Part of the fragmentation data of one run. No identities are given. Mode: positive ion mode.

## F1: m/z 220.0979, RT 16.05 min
132.0810=78, 174.0914=1000, 202.0863=766, 220.0969=850

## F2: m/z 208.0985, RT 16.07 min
120.0811=1000, 162.0914=156, 166.0863=384

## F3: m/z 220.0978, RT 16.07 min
132.0810=72, 160.0757=45, 174.0915=1000, 202.0863=762, 220.0969=815

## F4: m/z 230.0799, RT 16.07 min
51.1881=29, 54.3462=29, 57.2171=41, 61.4133=33, 80.5464=43, 89.2167=33, 126.0225=190, 137.4638=36, 138.0220=458, 230.0796=1000

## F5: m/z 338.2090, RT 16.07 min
70.0661=121, 84.0818=144, 98.0971=175, 128.0709=288, 167.1544=1000, 195.1492=718, 223.1444=569, 241.1553=119, 320.1968=450, 338.2069=112

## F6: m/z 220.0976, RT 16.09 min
132.0811=78, 160.0758=50, 174.0915=1000, 202.0863=789, 220.0968=830

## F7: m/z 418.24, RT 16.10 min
70.0661=115, 120.0811=532, 138.0552=71, 144.0657=63, 162.0765=100, 162.0916=481, 166.0863=594, 190.0868=42, 208.0982=117, 211.1442=1000

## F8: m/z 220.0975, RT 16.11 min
132.0810=79, 135.0919=57, 160.0758=41, 174.0915=1000, 202.0863=766, 220.0969=866

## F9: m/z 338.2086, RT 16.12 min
70.0662=194, 84.0815=218, 98.0971=187, 128.0710=212, 167.1543=1000, 175.1230=173, 195.1493=616, 223.1439=421, 320.1967=659, 338.2071=100

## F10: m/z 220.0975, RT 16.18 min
132.0809=74, 135.0918=258, 160.0756=43, 174.0914=1000, 202.0862=686, 220.0968=779

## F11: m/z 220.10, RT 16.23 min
132.0809=75, 135.0918=716, 160.0759=44, 174.0043=113, 174.0914=1000, 202.0864=649, 220.0969=800

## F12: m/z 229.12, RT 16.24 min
86.0972=1000, 98.0243=308, 127.0505=52, 132.1021=47, 183.1129=433

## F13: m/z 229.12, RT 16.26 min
86.0972=1000, 98.0243=314, 127.0506=60, 132.1023=59, 183.1130=459

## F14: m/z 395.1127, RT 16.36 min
184.0759=133, 185.0838=98, 204.0474=141, 232.0790=1000, 266.0663=135, 395.1095=243

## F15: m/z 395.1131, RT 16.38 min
70.0661=46, 184.0761=109, 185.0836=118, 204.0478=153, 232.0791=1000, 266.0673=129, 353.0980=55, 395.1098=290

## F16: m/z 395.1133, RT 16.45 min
184.0756=145, 185.0840=116, 204.0477=138, 217.0549=50, 232.0792=1000, 266.0671=127, 353.0989=51, 395.1102=236

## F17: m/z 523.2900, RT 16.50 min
70.0661=94, 116.0711=42, 125.1075=56, 181.0972=354, 295.1401=1000, 363.2021=68, 380.2288=133

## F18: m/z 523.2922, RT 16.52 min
70.0661=84, 125.1076=60, 153.1024=45, 181.0972=325, 295.1400=1000, 363.2024=71, 380.2289=113

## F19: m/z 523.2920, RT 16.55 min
70.0661=81, 125.1077=53, 153.1024=48, 181.0972=345, 267.1453=49, 295.1401=1000, 363.2029=67, 380.2287=129, 408.2232=41

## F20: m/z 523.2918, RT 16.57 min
70.0661=73, 125.1077=54, 153.1021=40, 181.0972=336, 267.1454=45, 295.1400=1000, 363.2031=70, 380.2292=128, 408.2239=46

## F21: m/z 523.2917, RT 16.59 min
70.0660=60, 125.1076=54, 181.0972=317, 267.1451=46, 295.1401=1000, 363.2024=62, 380.2292=124, 408.2241=41

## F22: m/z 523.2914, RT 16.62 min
70.0660=75, 125.1077=49, 153.1024=45, 181.0972=330, 295.1400=1000, 363.2022=68, 380.2291=123

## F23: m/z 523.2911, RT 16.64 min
70.0661=75, 125.1076=55, 153.1021=47, 181.0972=361, 267.1453=49, 295.1401=1000, 363.2024=67, 380.2286=125, 408.2260=47

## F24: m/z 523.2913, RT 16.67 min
70.0660=81, 125.1076=52, 153.1021=41, 181.0973=334, 267.1449=44, 295.1401=1000, 363.2018=80, 380.2288=117

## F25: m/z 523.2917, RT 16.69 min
70.0660=80, 125.1077=60, 181.0972=366, 267.1452=49, 295.1401=1000, 363.2024=78, 380.2292=113, 408.2236=48

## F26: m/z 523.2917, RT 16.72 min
70.0660=94, 125.1072=59, 153.1025=45, 181.0973=350, 267.1454=40, 295.1401=1000, 363.2018=60, 380.2295=114, 408.2253=53

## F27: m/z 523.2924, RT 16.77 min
70.0661=97, 125.1077=69, 181.0972=340, 295.1400=1000, 380.2295=143

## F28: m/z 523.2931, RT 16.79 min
70.0661=105, 125.1073=62, 153.1026=67, 181.0968=303, 295.1401=1000, 380.2291=83

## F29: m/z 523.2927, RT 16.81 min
70.0661=134, 181.0974=357, 295.1400=1000, 363.2048=84, 380.2287=115

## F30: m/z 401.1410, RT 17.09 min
130.0500=344, 194.0271=179, 202.0866=143, 204.1021=445, 205.1097=331, 236.0739=1000, 253.0644=69, 295.0753=92, 305.0959=80, 323.1055=121

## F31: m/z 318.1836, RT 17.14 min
84.0816=82, 120.0811=51, 126.0917=114, 175.0863=52, 231.1493=63, 258.1603=48, 259.1440=1000, 276.1705=678, 318.1811=341

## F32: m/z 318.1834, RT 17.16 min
84.0815=83, 120.0811=44, 126.0917=103, 175.0866=44, 231.1492=75, 258.1602=42, 259.1441=1000, 276.1706=721, 318.1812=352

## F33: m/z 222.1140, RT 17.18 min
82.0657=32, 136.0758=68, 150.0917=32, 152.0706=705, 176.1072=397, 178.0865=107, 180.0656=604, 204.1024=141, 222.1125=1000

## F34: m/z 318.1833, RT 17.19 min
84.0816=80, 120.0810=44, 126.0917=102, 175.0866=50, 231.1493=73, 258.1607=47, 259.1441=1000, 276.1706=698, 318.1812=352

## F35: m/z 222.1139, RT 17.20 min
136.0757=91, 150.0916=87, 152.0706=716, 176.1071=410, 178.0862=119, 180.0656=656, 204.1015=163, 222.1123=1000

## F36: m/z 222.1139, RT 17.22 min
152.0707=826, 176.1072=408, 178.0861=94, 180.0656=657, 204.1020=116, 222.1124=1000

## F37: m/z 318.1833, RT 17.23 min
84.0816=76, 120.0812=43, 126.0917=104, 175.0867=45, 231.1494=72, 258.1602=46, 259.1441=1000, 276.1705=697, 318.1811=354

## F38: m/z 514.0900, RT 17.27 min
70.0661=83, 171.1800=41, 230.0563=80, 328.0928=196, 344.3877=44, 346.1035=383, 408.0588=237, 426.0701=1000, 444.0797=244

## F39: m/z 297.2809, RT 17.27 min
69.0708=906, 83.0864=769, 95.0863=606, 97.1019=828, 109.1019=793, 121.1017=625, 135.1171=1000, 149.1324=655, 247.2419=799, 265.2536=668

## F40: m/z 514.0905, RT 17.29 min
70.0660=69, 117.0546=42, 129.1025=51, 230.0576=68, 328.0919=151, 346.1030=499, 364.1146=87, 408.0587=262, 426.0705=1000, 444.0819=241

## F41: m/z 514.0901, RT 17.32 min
70.0660=79, 81.0345=46, 128.9538=44, 230.0564=191, 328.0916=160, 346.1030=580, 364.1149=73, 408.0589=368, 426.0700=1000, 444.0782=254

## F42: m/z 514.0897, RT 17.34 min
70.0664=53, 230.0556=97, 328.0930=168, 346.1035=523, 364.1148=160, 371.7994=43, 408.0583=257, 426.0697=1000, 444.0813=267, 469.3961=49

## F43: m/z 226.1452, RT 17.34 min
83.0863=56, 166.0865=112, 190.1231=48, 208.1333=1000, 226.1438=340

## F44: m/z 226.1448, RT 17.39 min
83.0863=64, 166.0864=102, 190.1230=48, 208.1332=1000, 226.1438=422

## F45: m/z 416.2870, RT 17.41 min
70.0662=41, 86.0971=45, 89.0604=1000, 133.0862=740, 177.1125=170, 371.2272=97

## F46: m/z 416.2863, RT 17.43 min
89.0604=1000, 133.0862=873, 177.1122=241, 371.2285=89

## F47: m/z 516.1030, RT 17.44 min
81.0342=78, 99.0447=96, 117.0551=109, 230.0563=226, 328.0929=97, 346.1032=1000, 364.1140=215, 408.0602=98, 426.0703=859, 444.0807=338

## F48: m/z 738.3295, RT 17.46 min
463.2175=185, 491.2100=185, 509.2227=116, 564.2626=166, 592.2588=133, 610.2685=465, 676.3049=42, 693.3071=149, 720.3079=50, 738.3272=1000

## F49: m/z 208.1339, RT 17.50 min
134.0602=53, 135.0681=93, 136.0759=282, 148.0757=95, 162.0915=100, 164.1072=74, 180.1384=11, 190.1227=123, 208.1333=1000

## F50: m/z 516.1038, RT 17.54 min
81.0344=55, 99.0446=56, 117.0549=132, 230.0560=191, 328.0924=71, 346.1032=1000, 364.1134=172, 408.0597=123, 426.0700=845, 444.0807=341

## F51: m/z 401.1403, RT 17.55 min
70.0661=94, 130.0501=381, 194.0269=168, 202.0869=175, 204.1019=391, 205.1101=379, 236.0741=1000, 253.0657=92, 305.0948=94, 323.1063=143

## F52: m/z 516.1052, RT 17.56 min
81.0343=69, 117.0553=106, 230.0560=255, 328.0929=87, 346.1033=1000, 364.1140=193, 408.0591=146, 426.0701=807, 444.0799=332, 516.1016=65

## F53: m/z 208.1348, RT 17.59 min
134.0602=55, 135.0681=92, 136.0759=302, 148.0757=90, 162.0914=93, 164.1072=75, 190.1227=123, 208.1333=1000

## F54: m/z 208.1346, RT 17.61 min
134.0602=55, 135.0680=96, 136.0758=297, 148.0757=91, 162.0914=99, 164.1071=79, 190.1227=121, 208.1332=1000

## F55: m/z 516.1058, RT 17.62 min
81.0344=43, 117.0548=134, 230.0555=223, 328.0936=41, 346.1031=1000, 364.1122=199, 408.0605=143, 426.0701=775, 444.0800=302

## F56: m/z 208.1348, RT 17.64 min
134.0602=57, 135.0680=95, 136.0758=300, 148.0758=90, 162.0914=101, 164.1072=80, 180.1383=13, 190.1227=119, 208.1332=1000

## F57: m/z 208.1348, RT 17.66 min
134.0602=56, 135.0681=89, 136.0759=290, 148.0757=87, 162.0914=92, 164.1072=78, 180.1382=13, 190.1227=124, 208.1333=1000

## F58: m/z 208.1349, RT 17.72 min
134.0601=57, 135.0680=94, 136.0758=296, 148.0756=78, 162.0914=94, 164.1071=91, 190.1226=120, 208.1332=1000

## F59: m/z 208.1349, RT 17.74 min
84.9605=14, 120.0811=16, 134.0601=52, 135.0679=95, 136.0759=275, 148.0757=90, 162.0915=90, 164.1073=86, 190.1227=109, 208.1333=1000

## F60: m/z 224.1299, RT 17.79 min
120.0813=41, 164.0707=220, 164.1072=391, 178.1231=32, 206.1178=154, 224.1281=1000

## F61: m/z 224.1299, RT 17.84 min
138.0915=17, 164.0707=36, 164.1072=412, 206.1178=121, 224.1281=1000

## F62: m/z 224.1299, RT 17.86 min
164.1072=399, 206.1176=105, 224.1281=1000

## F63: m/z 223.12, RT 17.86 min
136.0718=43, 162.0914=197, 163.0949=1000, 205.1058=56

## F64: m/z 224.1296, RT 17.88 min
164.1072=406, 206.1177=107, 224.1281=1000

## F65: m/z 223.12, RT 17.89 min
162.0916=211, 163.0950=1000, 205.1051=71

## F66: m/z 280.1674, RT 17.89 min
175.1232=560, 192.1497=626, 193.1334=146, 234.1604=633, 238.1551=567, 262.1550=76, 280.1657=1000

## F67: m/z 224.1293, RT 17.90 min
164.1072=414, 206.1177=109, 224.1281=1000

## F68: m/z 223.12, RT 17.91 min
162.0914=233, 163.0949=1000, 205.1052=56

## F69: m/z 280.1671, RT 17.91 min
175.1231=578, 192.1495=667, 193.1334=129, 234.1602=653, 238.1550=619, 262.1547=78, 280.1656=1000

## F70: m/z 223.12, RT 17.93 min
162.0914=209, 163.0949=1000, 205.1053=69

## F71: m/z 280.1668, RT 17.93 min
123.0924=41, 175.1231=561, 192.1496=740, 193.1336=124, 234.1601=630, 238.1549=634, 262.1562=96, 280.1656=1000

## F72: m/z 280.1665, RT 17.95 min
175.1230=531, 192.1495=686, 193.1337=126, 234.1601=598, 238.1550=558, 262.1555=81, 280.1655=1000

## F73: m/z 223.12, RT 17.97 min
136.0708=41, 162.0914=219, 163.0949=1000, 205.1056=56

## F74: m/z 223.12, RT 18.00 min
136.0709=44, 162.0915=211, 163.0948=1000, 205.1052=63

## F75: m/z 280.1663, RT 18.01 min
175.1230=535, 192.1495=706, 193.1338=154, 234.1602=649, 238.1549=639, 262.1550=89, 280.1654=1000

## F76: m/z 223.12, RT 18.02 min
162.0915=229, 163.0949=1000, 205.1062=52

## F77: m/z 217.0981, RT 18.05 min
72.0453=292, 100.0399=1000, 118.0655=350, 130.0652=125, 157.0761=222, 158.0600=241, 171.0917=78, 175.0866=748, 199.0867=49, 217.0972=44

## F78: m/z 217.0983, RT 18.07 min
72.0453=323, 100.0399=1000, 118.0655=337, 130.0654=128, 157.0762=229, 158.0602=242, 171.0917=71, 175.0867=750, 199.0866=48, 217.0971=63

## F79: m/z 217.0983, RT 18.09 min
72.0453=331, 100.0399=1000, 118.0656=359, 130.0653=134, 157.0762=259, 158.0602=268, 171.0918=85, 175.0867=787, 199.0869=59, 217.0969=54

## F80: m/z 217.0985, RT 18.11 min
72.0454=333, 100.0400=1000, 118.0655=342, 130.0653=131, 157.0762=247, 158.0603=228, 171.0918=62, 175.0867=757, 199.0868=57, 217.0965=51

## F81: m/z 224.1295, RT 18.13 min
138.0914=17, 164.1071=401, 206.1177=101, 224.1281=1000

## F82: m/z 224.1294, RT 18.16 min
138.0915=17, 164.1072=367, 178.1227=18, 206.1177=120, 224.1282=1000

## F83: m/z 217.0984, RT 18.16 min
72.0453=296, 100.0399=1000, 118.0654=303, 130.0652=117, 157.0761=239, 158.0600=205, 171.0916=48, 175.0866=687, 199.0864=63, 217.0979=62

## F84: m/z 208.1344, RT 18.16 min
138.0914=1000, 162.1277=52, 190.1227=402, 208.1334=268

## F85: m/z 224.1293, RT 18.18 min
138.0911=21, 152.0708=18, 160.0519=39, 164.0706=23, 164.1071=346, 169.0570=36, 178.1229=54, 206.1176=176, 224.1281=1000

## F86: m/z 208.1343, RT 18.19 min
138.0914=1000, 162.1275=46, 190.1227=377, 208.1335=264

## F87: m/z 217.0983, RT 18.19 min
72.0453=342, 100.0399=1000, 118.0654=380, 120.0812=82, 130.0655=141, 157.0763=237, 158.0600=254, 171.0920=70, 175.0866=852

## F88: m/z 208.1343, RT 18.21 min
138.0914=1000, 162.1278=48, 190.1227=385, 208.1333=269

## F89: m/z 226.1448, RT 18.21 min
82.0661=44, 138.0915=1000, 190.1227=450, 208.1333=502, 226.1438=66

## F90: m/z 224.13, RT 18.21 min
138.0913=17, 152.0708=31, 155.9741=16, 160.0520=56, 164.0705=41, 164.1071=287, 169.0572=66, 178.1228=85, 206.1177=240, 224.1282=1000

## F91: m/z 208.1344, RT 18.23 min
138.0914=1000, 162.1279=60, 190.1227=393, 208.1333=271

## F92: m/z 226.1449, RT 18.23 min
82.0658=48, 138.0914=1000, 162.1280=40, 190.1227=455, 208.1333=503, 226.1437=67

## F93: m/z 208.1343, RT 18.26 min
138.0914=1000, 162.1279=45, 190.1226=383, 208.1333=259

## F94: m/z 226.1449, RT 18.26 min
138.0914=1000, 190.1227=422, 208.1333=472, 226.1440=57

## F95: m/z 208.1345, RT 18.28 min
138.0914=1000, 162.1279=49, 190.1227=388, 208.1333=242

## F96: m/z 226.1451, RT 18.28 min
82.0659=44, 138.0914=1000, 190.1227=446, 208.1333=447, 226.1443=47

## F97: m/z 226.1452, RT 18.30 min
82.0659=44, 138.0914=1000, 190.1226=454, 208.1332=468, 226.1440=57

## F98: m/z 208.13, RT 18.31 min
138.0914=1000, 162.1277=51, 190.1227=375, 208.1333=245

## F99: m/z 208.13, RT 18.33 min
138.0914=1000, 162.1278=44, 190.1227=380, 208.1333=247

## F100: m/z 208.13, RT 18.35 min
138.0914=1000, 162.1278=46, 190.1227=388, 208.1333=266

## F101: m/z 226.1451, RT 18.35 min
138.0914=1000, 190.1227=447, 208.1333=445, 226.1434=53

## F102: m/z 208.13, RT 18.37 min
138.0914=1000, 162.1279=46, 190.1227=371, 208.1333=242

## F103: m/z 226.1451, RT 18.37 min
82.0659=51, 138.0914=1000, 162.1275=40, 190.1227=469, 208.1333=450, 226.1439=62

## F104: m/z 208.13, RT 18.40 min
138.0914=1000, 162.1277=54, 190.1227=386, 208.1333=241

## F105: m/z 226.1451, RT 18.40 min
82.0658=41, 138.0914=1000, 162.1279=46, 190.1227=446, 208.1333=412, 226.1439=53

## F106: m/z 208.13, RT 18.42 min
138.0914=1000, 162.1276=50, 190.1227=384, 208.1333=238

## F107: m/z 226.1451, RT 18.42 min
138.0914=1000, 162.1278=41, 190.1227=428, 208.1333=407, 226.1438=50

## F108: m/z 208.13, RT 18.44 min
138.0914=1000, 162.1277=51, 190.1226=398, 208.1333=244

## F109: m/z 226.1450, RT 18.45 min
82.0659=50, 138.0914=1000, 162.1279=42, 190.1227=458, 208.1333=435, 226.1434=44

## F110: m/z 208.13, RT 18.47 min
138.0914=1000, 162.1278=57, 190.1227=396, 208.1333=260

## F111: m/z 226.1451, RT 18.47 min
138.0914=1000, 190.1226=479, 208.1333=418, 226.1440=50

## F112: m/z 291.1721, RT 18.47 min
72.0817=87, 98.0970=256, 120.0811=49, 146.0965=246, 192.1019=1000, 291.1711=77

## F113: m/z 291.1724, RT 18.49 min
72.0817=89, 98.0971=264, 120.0812=42, 146.0965=259, 192.1019=1000, 291.1705=79

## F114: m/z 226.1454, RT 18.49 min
82.0659=40, 138.0914=1000, 162.1277=42, 190.1227=457, 208.1333=415, 226.1440=51

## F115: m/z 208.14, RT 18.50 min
138.0914=1000, 162.1278=47, 190.1227=380

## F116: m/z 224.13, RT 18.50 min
152.0706=110, 164.0709=108, 164.1069=120, 172.9518=43, 178.1226=157, 188.1071=83, 206.1176=1000, 224.1282=639

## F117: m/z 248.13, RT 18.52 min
93.0317=136, 159.0656=48, 160.0738=182, 212.1042=80, 230.1152=1000

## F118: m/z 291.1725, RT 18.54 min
72.0817=81, 98.0971=264, 120.0811=53, 146.0965=244, 192.1019=1000, 291.1699=69

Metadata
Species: Streptomyces coelicolor
Acquired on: Diones UltiMate 3000
Preparation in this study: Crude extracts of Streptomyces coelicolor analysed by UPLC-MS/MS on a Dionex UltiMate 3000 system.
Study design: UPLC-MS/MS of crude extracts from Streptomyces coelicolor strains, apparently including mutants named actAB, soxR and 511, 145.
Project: Streptomyces data August 2019
